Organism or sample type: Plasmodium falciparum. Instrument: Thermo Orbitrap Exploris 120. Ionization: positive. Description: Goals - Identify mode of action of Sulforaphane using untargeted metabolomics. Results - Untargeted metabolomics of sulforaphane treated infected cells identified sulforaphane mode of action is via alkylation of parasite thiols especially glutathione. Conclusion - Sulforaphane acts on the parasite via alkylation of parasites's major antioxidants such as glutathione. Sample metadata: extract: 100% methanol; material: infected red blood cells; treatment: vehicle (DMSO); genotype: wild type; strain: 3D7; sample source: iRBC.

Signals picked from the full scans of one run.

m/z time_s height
393.311 623 3.6e5
247.129 623 3.4e5
816.703 623 3.3e5
227.169 623 3.1e5
365.207 623 3.0e5
758.570 623 3.0e5
680.013 623 2.6e5
184.073 623 2.9e6
239.139 623 2.1e6
1011.180 623 1.0e6
876.207 623 4.0e5
162.076 623 3.0e5
664.146 623 2.8e5
99.055 623 2.2e5
212.089 624 1.2e6
212.104 624 7.5e5
995.671 624 7.2e5
452.322 624 4.6e5
361.228 624 2.9e5
335.064 624 2.5e5
664.164 624 2.4e5
542.069 625 2.9e6
162.149 625 6.3e5
291.499 625 4.7e5
242.629 625 3.6e5
229.182 625 3.5e5
734.570 625 2.2e5
168.069 625 2.1e5
760.585 626 1.4e6
212.102 626 1.2e6
231.097 626 4.9e5
227.183 626 3.5e5
698.526 626 3.1e5
789.620 626 2.3e5
75.502 627 3.2e6
428.037 627 1.3e6
1006.661 627 6.3e5
996.173 627 5.9e5
433.224 627 2.5e5
781.151 627 2.3e5
439.211 627 2.2e5
635.157 627 2.2e5
497.199 627 2.1e5
437.247 628 1.7e6
875.205 628 1.1e6
214.099 628 1.1e6
149.128 628 6.8e5
143.045 628 5.7e5
266.142 628 5.5e5
664.079 628 5.1e5
353.075 628 4.4e5
212.110 628 2.9e5
149.023 628 2.2e5
257.153 629 6.5e5
413.790 629 5.3e5
145.133 629 3.5e5
684.382 629 2.9e5
340.249 630 5.9e5
788.617 630 3.9e5
760.870 630 3.3e5
248.035 630 3.3e5
724.083 630 3.3e5
170.058 631 2.3e6
423.183 631 1.3e6
198.124 631 9.9e5
381.146 631 7.6e5
342.166 631 6.2e5
760.536 631 5.9e5
174.033 631 5.5e5
262.051 631 3.4e5
234.097 631 2.7e5
675.101 631 2.6e5
395.161 631 2.4e5
231.170 631 2.3e5
260.172 631 2.2e5
769.661 631 2.2e5
490.251 632 2.0e6
432.220 632 1.4e6
686.099 632 1.1e6
250.047 632 7.0e5
323.164 632 4.1e5
212.106 632 3.9e5
542.290 632 3.5e5
711.313 632 2.6e5
402.144 632 2.2e5
382.201 632 2.2e5
247.140 633 1.1e6
684.482 633 3.8e5
185.077 633 2.2e5
233.113 633 1.8e6
444.201 633 8.3e5
315.159 633 3.8e5
542.428 633 2.2e5
375.224 634 2.4e6
710.311 634 7.8e5
214.119 634 7.3e5
272.233 634 7.3e5
112.050 634 3.5e5
348.257 634 3.1e5
252.144 634 3.0e5
291.119 634 2.8e5
301.179 634 2.7e5
242.223 634 2.3e5
166.089 635 2.4e6
227.168 635 3.6e5
586.311 635 3.2e5
172.116 635 3.0e5
279.159 635 2.5e5
300.699 635 2.2e5
464.334 635 2.1e5
344.066 636 9.4e5
277.199 636 2.9e5
230.079 637 6.1e5
347.193 637 5.3e5
229.182 637 4.2e5
425.045 638 1.6e6
168.077 638 5.2e5
495.102 638 4.2e5
684.683 638 3.1e5
340.277 638 3.0e5
717.468 638 2.9e5
300.159 638 2.7e5
124.087 638 2.4e5
188.128 638 2.3e5
250.051 639 1.1e6
445.165 639 6.9e5
469.198 639 5.5e5
703.500 639 4.8e5
412.042 639 4.0e5
326.182 639 3.9e5
157.170 639 3.8e5
333.169 639 3.1e5
665.101 640 1.6e6
341.764 640 1.5e6
247.092 640 9.7e5
72.044 640 5.6e5
456.209 640 5.6e5
191.103 640 4.7e5
549.271 640 2.8e5
439.194 640 2.6e5
146.165 640 2.2e5
235.080 641 4.0e5
292.150 641 3.1e5
338.182 642 2.0e6
679.548 642 3.9e5
219.134 642 3.3e5
343.307 642 2.7e5
419.295 642 2.6e5
319.272 642 2.2e5
280.092 643 1.3e6
340.246 643 7.3e5
300.197 643 5.2e5
336.087 643 4.6e5
310.075 643 3.2e5
510.173 643 2.4e5
300.278 643 2.3e5
614.182 643 2.2e5
277.103 644 1.1e6
236.073 644 2.4e5
855.475 644 2.2e5
702.497 645 1.9e6
340.273 645 7.1e5
416.156 645 3.4e5
322.161 645 3.3e5
340.750 645 2.6e5
383.204 645 2.2e5
104.071 646 2.9e6
118.086 646 2.9e6
74.096 646 1.5e6
146.980 646 9.0e5
497.199 646 8.1e5
395.215 646 7.0e5
760.535 646 5.1e5
299.085 646 4.3e5
487.262 646 3.1e5
146.081 646 2.5e5
144.982 647 1.9e6
89.071 647 1.6e6
342.141 647 4.0e5
403.194 647 3.6e5
412.139 647 2.3e5
263.074 647 2.1e5
132.065 648 2.1e6
117.139 648 1.3e6
122.081 648 6.5e5
215.175 649 4.3e5
308.077 649 4.2e5
377.203 649 3.4e5
342.265 649 2.1e5
417.246 650 7.4e5
346.047 650 6.6e5
227.183 650 4.4e5
512.140 650 3.3e5
340.242 650 2.9e5
386.068 650 2.4e5
430.193 650 2.3e5
498.256 651 1.2e6
541.161 651 6.7e5
679.549 651 4.5e5
251.124 651 4.2e5
383.150 651 2.8e5
679.463 651 2.5e5
359.192 651 2.2e5
616.177 652 3.0e6
251.070 652 2.4e6
637.158 652 1.3e6
624.236 652 6.7e5
306.076 652 6.7e5
296.172 652 5.0e5
227.168 652 4.1e5
228.100 652 3.9e5
615.302 652 3.6e5
923.261 652 3.1e5
285.743 652 2.9e5
641.318 652 2.7e5
613.182 652 2.7e5
308.072 652 2.2e5
198.089 653 7.2e5
431.233 653 6.8e5
412.797 653 3.4e5
161.092 653 3.0e5
246.145 653 2.5e5
369.239 653 2.2e5
308.103 654 9.1e5
233.077 654 4.7e5
227.169 654 3.1e5
309.089 654 1.1e6
233.059 654 5.4e5
684.482 654 3.6e5
464.517 654 3.5e5
266.220 654 2.7e5
291.065 654 2.3e5
259.165 654 2.2e5
244.202 655 2.0e6
453.323 655 9.0e5
212.089 655 7.0e5
595.177 655 6.5e5
456.353 655 5.0e5
922.260 655 4.5e5
226.180 655 2.8e5
243.170 655 2.7e5
433.310 655 2.5e5
409.231 655 2.2e5
343.153 656 3.1e6
263.087 656 1.3e6
179.048 656 6.9e5
520.174 656 5.0e5
331.254 656 2.9e5
333.177 656 2.1e5
134.045 657 4.6e5
86.060 658 2.5e6
340.273 658 4.9e5
747.236 658 4.0e5
619.354 658 3.9e5
308.145 658 3.2e5
419.152 658 3.0e5
432.307 659 1.0e6
798.241 659 6.2e5
317.154 659 2.5e5
724.570 660 2.5e6
213.090 660 1.7e6
217.129 660 1.4e6
600.405 660 6.4e5
679.473 660 5.5e5
627.433 660 4.1e5
613.296 660 3.8e5
252.108 660 3.0e5
513.139 661 1.6e6
396.156 661 1.5e6
174.087 661 4.6e5
435.331 661 4.2e5
114.055 661 3.2e5
343.307 661 2.9e5
213.178 661 2.8e5
587.280 661 2.5e5
292.058 661 2.3e5
674.224 662 3.7e5
319.272 662 3.2e5
184.065 663 2.2e6
185.079 663 1.5e6
133.074 663 1.4e6
499.405 663 1.2e6
453.364 663 9.0e5
462.851 663 7.3e5
384.115 663 5.8e5
340.273 663 5.2e5
579.222 663 5.2e5
375.239 663 2.5e5
316.151 664 1.7e6
725.573 664 1.0e6
760.535 664 5.4e5
368.137 664 4.7e5
696.206 664 4.5e5
453.370 664 3.8e5
491.300 664 2.7e5
799.243 664 2.2e6
132.080 664 1.9e6
132.073 664 1.5e6
499.217 664 9.4e5
306.130 664 6.1e5
619.019 664 4.7e5
526.373 664 4.1e5
348.257 664 3.1e5
286.151 664 3.0e5
454.848 664 2.9e5
542.428 664 2.8e5
797.248 664 2.7e5
340.161 664 2.4e5
358.234 664 2.4e5
206.055 665 2.2e6
184.063 665 1.8e6
304.162 665 9.6e5
584.413 665 9.2e5
132.072 665 7.4e5
810.581 665 6.8e5
132.070 665 5.7e5
446.323 665 3.3e5
527.238 665 2.7e5
680.013 665 2.5e5
133.074 666 2.4e6
550.206 666 1.7e6
578.227 666 8.0e5
518.319 666 7.8e5
367.152 666 4.6e5
222.029 666 2.9e5
698.526 666 2.3e5
184.083 667 1.9e6
132.083 667 7.7e5
526.230 667 2.4e5
343.165 668 2.5e6
86.096 668 2.2e6
184.087 668 1.3e6
367.155 668 7.4e5
378.124 668 4.6e5
132.085 668 4.4e5
263.146 668 4.3e5
625.237 668 3.4e5
699.256 668 2.8e5
74.060 669 1.7e6
184.059 669 1.3e6
389.121 669 1.1e6
358.245 669 8.5e5
504.303 669 5.7e5
339.108 669 4.6e5
432.174 669 4.3e5
339.143 669 3.6e5
811.584 669 2.6e5
419.178 670 2.5e5
184.089 671 1.1e6
794.169 671 7.4e5
316.146 671 6.9e5
459.222 671 4.6e5
386.146 671 4.4e5
323.145 671 3.5e5
905.680 671 3.5e5
189.123 671 3.5e5
344.168 671 3.4e5
312.132 671 2.9e5
276.728 671 2.7e5
235.689 671 2.5e5
286.591 671 2.4e5
115.123 671 2.1e5
125.000 672 1.1e6
415.230 672 4.0e5
98.984 672 3.4e5
184.052 673 8.0e5
184.096 673 7.5e5
427.232 673 7.1e5
453.327 673 5.7e5
184.100 673 5.4e5
397.150 673 5.1e5
184.109 673 4.0e5
816.151 673 2.7e5
148.043 673 2.6e5
611.103 674 2.6e6
276.155 674 1.4e6
114.066 674 5.5e5
419.163 674 5.0e5
353.108 674 3.1e5
480.261 674 2.9e5
471.159 674 2.3e6
428.179 674 2.1e6
453.364 674 7.6e5
367.164 674 6.7e5
633.085 674 5.3e5
518.130 674 4.6e5
129.102 674 2.2e5
75.502 675 3.2e6
185.071 675 2.9e6
453.149 675 1.5e6
361.183 675 1.4e6
203.085 675 1.2e6
455.254 675 9.8e5
413.162 675 6.5e5
412.797 675 3.5e5
229.182 675 3.4e5
423.183 675 2.5e5
639.125 676 1.9e6
274.103 676 1.0e6
148.065 676 5.5e5
